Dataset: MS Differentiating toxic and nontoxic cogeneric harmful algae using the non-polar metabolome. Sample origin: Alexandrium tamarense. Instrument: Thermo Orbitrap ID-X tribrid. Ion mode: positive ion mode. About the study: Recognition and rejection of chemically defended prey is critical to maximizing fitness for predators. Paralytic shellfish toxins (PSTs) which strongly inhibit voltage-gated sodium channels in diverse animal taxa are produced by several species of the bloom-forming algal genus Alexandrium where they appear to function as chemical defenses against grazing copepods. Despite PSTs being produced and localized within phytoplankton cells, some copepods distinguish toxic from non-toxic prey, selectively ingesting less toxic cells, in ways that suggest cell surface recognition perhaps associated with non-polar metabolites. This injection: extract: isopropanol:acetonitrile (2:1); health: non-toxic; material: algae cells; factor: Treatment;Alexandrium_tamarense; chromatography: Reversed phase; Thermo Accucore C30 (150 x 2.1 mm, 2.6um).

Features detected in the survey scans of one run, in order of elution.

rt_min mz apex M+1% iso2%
2.30 488.794 8.2e5 62 -
2.30 990.579 6.3e5 63 -
2.30 767.473 6.1e5 47 -
2.30 355.282 4.4e5 - -
2.30 427.389 4.2e5 - -
2.30 524.416 4.0e5 - -
2.30 531.274 3.6e5 - -
2.30 832.536 3.2e5 59 -
2.31 672.526 2.2e6 30 -
2.31 502.810 2.0e6 66 -
2.31 494.803 1.9e6 61 -
2.31 784.468 1.2e6 64 -
2.31 823.461 1.0e6 64 14
2.31 932.573 5.5e5 - -
2.31 427.408 5.3e5 - -
2.31 586.384 4.3e5 53 -
2.31 783.468 3.6e5 - -
2.31 794.518 3.2e5 - -
2.32 427.303 2.5e6 27 -
2.32 807.466 2.5e6 49 12
2.32 501.811 2.4e6 52 -
2.32 495.802 1.9e6 61 -
2.32 540.387 1.4e6 34 -
2.32 714.390 9.8e5 35 -
2.32 537.375 8.7e5 56 -
2.32 559.388 8.6e5 60 -
2.32 1008.589 8.3e5 66 28
2.32 506.849 7.1e5 40 -
2.32 599.410 6.5e5 - -
2.32 387.311 6.4e5 - -
2.32 620.392 5.8e5 - -
2.32 602.427 5.7e5 50 53
2.32 422.348 5.4e5 - -
2.32 790.547 4.6e5 70 -
2.32 742.421 4.2e5 - -
2.32 587.885 3.3e5 - -
2.32 940.569 3.3e5 - -
2.32 834.573 3.3e5 57 -
2.32 1012.691 3.2e5 - -
2.33 628.499 2.8e6 37 -
2.33 882.524 2.1e6 47 12
2.33 802.510 1.7e6 - -
2.33 838.546 1.3e6 53 21
2.33 872.588 6.7e5 67 -
2.33 790.526 6.6e5 56 -
2.33 908.625 6.4e5 51 -
2.33 820.557 5.9e5 - -
2.33 862.604 4.5e5 - -
2.33 878.599 4.2e5 - -
2.33 450.379 3.9e5 - -
2.33 943.633 3.2e5 - -
2.34 629.347 2.6e6 41 10
2.34 734.463 9.1e5 57 -
2.34 968.664 5.7e5 57 -
2.34 515.362 5.5e5 40 -
2.34 864.620 3.5e5 - -
2.35 848.588 1.5e6 - -
2.35 728.510 1.5e6 44 -
2.35 776.510 1.1e6 48 18
2.35 910.604 7.8e5 57 -
2.35 896.574 5.1e5 - -
2.35 354.337 4.7e5 32 -
2.35 335.303 3.6e5 - -
2.35 711.387 3.4e5 - -
2.35 589.429 3.3e5 - -
2.36 400.426 1.4e6 25 -
2.36 860.588 8.7e5 54 -
2.36 880.613 7.6e5 45 -
2.36 942.630 6.8e5 - -
2.36 414.442 6.7e5 26 -
2.36 802.589 5.4e5 - -
2.36 734.520 5.2e5 - -
2.36 776.531 4.3e5 58 -
2.37 758.563 7.8e5 39 -
2.37 906.673 3.3e5 61 -
2.38 966.703 1.5e6 60 21
2.38 431.384 1.3e6 16 -
2.38 714.536 1.2e6 42 -
2.38 720.505 9.4e5 53 -
2.38 980.719 7.7e5 49 -
2.38 836.586 7.1e5 55 -
2.38 862.604 6.4e5 66 -
2.38 807.556 3.6e5 63 -
2.39 748.407 1.8e6 44 30
2.39 501.376 1.5e6 31 -
2.39 668.473 8.7e5 46 -
2.39 748.535 7.1e5 46 -
2.39 862.646 4.9e5 - -
2.39 545.402 4.5e5 - -
2.39 715.609 3.7e5 - -
2.40 452.395 2.4e6 24 -
2.40 804.562 1.8e6 - -
2.40 924.620 1.5e6 61 -
2.40 670.510 1.4e6 36 -
2.40 830.578 1.1e6 - -
2.40 800.516 7.9e5 47 -
2.40 844.521 7.0e5 41 -
2.40 818.620 6.1e5 50 -
2.40 775.471 3.8e5 - -
2.40 826.510 3.6e5 74 -
2.40 884.565 3.4e5 - -
2.40 882.550 3.2e5 - -
2.40 719.492 3.2e5 - -
2.40 848.588 2.8e6 59 29
2.40 703.588 2.5e6 - -
2.40 457.350 2.3e6 32 -
2.40 340.394 2.0e6 27 -
2.40 374.307 1.9e6 19 -
2.40 896.556 1.8e6 61 -
2.40 864.583 1.8e6 46 19
2.40 427.195 1.5e6 39 -
2.40 675.466 1.1e6 19 -
2.40 722.520 1.0e6 30 -
2.40 803.514 9.5e5 31 -
2.40 792.561 8.4e5 51 -
2.40 774.594 8.3e5 53 -
2.40 1360.070 7.6e5 99 38
2.40 829.477 6.8e5 73 76
2.40 376.319 6.5e5 - -
2.40 820.482 6.2e5 - -
2.40 173.449 5.6e5 - -
2.40 779.550 5.3e5 - -
2.40 854.577 4.9e5 42 -
2.40 379.263 4.7e5 - -
2.40 725.514 4.5e5 50 -
2.40 373.311 4.5e5 - -
2.40 1359.072 4.3e5 - -
2.40 731.595 4.1e5 - -
2.40 731.445 4.0e5 - -
2.40 670.309 4.0e5 - -
2.40 784.578 3.9e5 - -
2.40 357.281 3.8e5 - -
2.40 1382.052 3.7e5 - -
2.40 476.358 3.6e5 - -
2.40 806.578 3.6e5 - -
2.40 940.614 3.5e5 48 -
2.40 745.508 3.1e5 - -
2.40 654.332 3.0e5 - -
2.41 685.578 2.9e6 - -
2.41 331.284 2.0e6 22 -
2.41 406.329 1.8e6 20 -
2.41 313.274 1.5e6 28 -
2.41 712.515 1.4e6 - -
2.41 683.543 1.4e6 49 -
2.41 457.329 1.3e6 23 -
2.41 712.430 1.1e6 35 -
2.41 631.439 8.0e5 35 -
2.41 348.311 7.6e5 27 -
2.41 992.594 7.5e5 78 -
2.41 846.536 6.9e5 51 -
2.41 707.503 6.5e5 - -
2.41 798.537 6.4e5 - -
2.41 676.478 6.0e5 39 -
2.41 481.314 5.8e5 - -
2.41 954.539 5.5e5 56 -
2.41 669.547 4.6e5 - -
2.41 173.448 4.5e5 - -
2.41 679.418 4.5e5 - -
2.41 974.656 3.7e5 63 -
2.41 1029.792 3.7e5 - -
2.42 413.324 2.6e6 17 -
2.42 408.368 2.0e6 20 -
2.42 626.484 1.4e6 32 -
2.42 587.413 9.9e5 38 -
2.42 833.481 9.4e5 63 -
2.42 391.342 8.9e5 16 -
2.42 582.406 7.3e5 - -
2.42 838.583 7.3e5 59 -
2.42 828.562 6.8e5 79 -
2.42 735.523 6.8e5 - -
2.42 660.424 5.1e5 - -
2.42 830.542 4.8e5 - -
2.42 415.237 4.8e5 - -
2.42 836.567 4.7e5 32 -
2.42 739.555 4.2e5 - -
2.42 266.173 4.1e5 - -
2.42 862.583 3.8e5 68 -
2.42 674.463 3.8e5 - -
2.42 1043.788 3.2e5 75 -
2.43 902.614 2.7e6 61 17
2.43 918.609 2.5e6 55 17
2.43 730.568 9.7e5 44 -
2.43 940.651 8.7e5 56 26
2.43 828.526 8.4e5 47 -
2.43 250.178 6.1e5 - -
2.43 738.552 4.8e5 - -
2.43 831.545 4.2e5 - -
2.44 625.425 2.2e6 42 11
2.44 686.541 1.7e6 34 -
2.44 582.458 1.6e6 27 -
2.44 228.196 1.5e6 17 -
2.44 628.195 1.3e6 29 28
2.44 565.404 1.1e6 43 -
2.44 956.646 8.3e5 61 19
2.44 369.298 7.6e5 - -
2.44 714.605 6.2e5 - -
2.44 812.589 5.6e5 - -
2.44 226.180 5.2e5 - -
2.44 732.616 5.0e5 44 -
2.44 990.578 5.0e5 - -
